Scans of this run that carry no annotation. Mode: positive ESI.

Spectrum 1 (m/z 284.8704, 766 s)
strong (>30%): 256.229 257.320 267.268
medium (5-30%): 95.042 179.191 183.127 187.082 225.144 226.131 227.026 229.140 239.145 241.179 243.132 249.200 266.307 268.250 270.237

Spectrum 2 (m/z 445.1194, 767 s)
strong (>30%): 429.052
medium (5-30%): 340.958 427.249 428.251
weak (<5%): 325.127 359.905 387.223 400.258 400.924 437.177

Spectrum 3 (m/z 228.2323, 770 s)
strong (>30%): 128.130 210.176
medium (5-30%): 88.083 125.155 126.114 128.941 141.138 142.059 155.167 163.937 170.196 181.209 182.210 184.060 186.217 187.165 193.215 201.189

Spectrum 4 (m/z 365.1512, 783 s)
strong (>30%): 347.378
medium (5-30%): 126.129 189.179 221.208 245.054 263.235 265.326 269.287 281.244 283.075 305.113 307.245 308.152 319.391 320.236 323.270 348.266 349.387

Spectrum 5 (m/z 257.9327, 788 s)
strong (>30%): 240.227 241.165
medium (5-30%): 90.095 142.945 146.013 147.172 152.099 156.999 163.130 183.213 186.181 194.248 195.177 199.010 211.269 213.236 226.133 230.264

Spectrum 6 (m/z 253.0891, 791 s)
strong (>30%): 211.152 235.155
medium (5-30%): 58.970 123.090 125.091 129.021 133.041 141.099 151.170 169.139 176.983 189.222 193.033 195.134 197.154 207.220 225.175 236.258

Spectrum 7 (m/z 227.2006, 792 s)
strong (>30%): 181.156 209.172
medium (5-30%): 111.079 125.113 167.164 169.069 191.187 210.017
weak (<5%): 81.097 85.049 97.113 149.166 168.076 185.152 195.169 199.251 211.069 227.203

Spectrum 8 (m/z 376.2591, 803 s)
strong (>30%): 358.241 359.267
medium (5-30%): 166.126 209.090 220.159 254.196 257.176 287.085 290.994 291.966 293.309 315.180 316.253 317.318 319.138 333.008 335.190 348.994

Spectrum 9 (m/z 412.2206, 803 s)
strong (>30%): 355.150 356.158 412.220
medium (5-30%): 313.152 369.214
weak (<5%): 128.954 301.138 357.163

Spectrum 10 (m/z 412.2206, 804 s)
strong (>30%): 355.196 356.226
medium (5-30%): 313.221 357.242 368.665 369.378 394.417 395.405
weak (<5%): 367.327

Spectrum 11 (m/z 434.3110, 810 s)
strong (>30%): 171.142 320.901 322.969 324.821 349.024 371.297 416.384 417.365
medium (5-30%): 220.100 265.140 285.121 313.191 321.945 334.264 375.405 376.391 388.401 418.180

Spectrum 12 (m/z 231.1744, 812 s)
strong (>30%): 109.040 135.071 161.025 174.919 213.189
medium (5-30%): 83.065 133.014 146.950 149.135 156.983 171.048 172.186 173.051 176.090 187.157 189.017 203.158
weak (<5%): 214.116

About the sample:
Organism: Homo sapiens
Instrument: LTQ Orbitrap Velos
Material: Calu-3 2B4 cells
Method: lipidomics, positive mode
Treatment: MERS-CoV delta35 mutant infection
Time: 0 hours
Dataset: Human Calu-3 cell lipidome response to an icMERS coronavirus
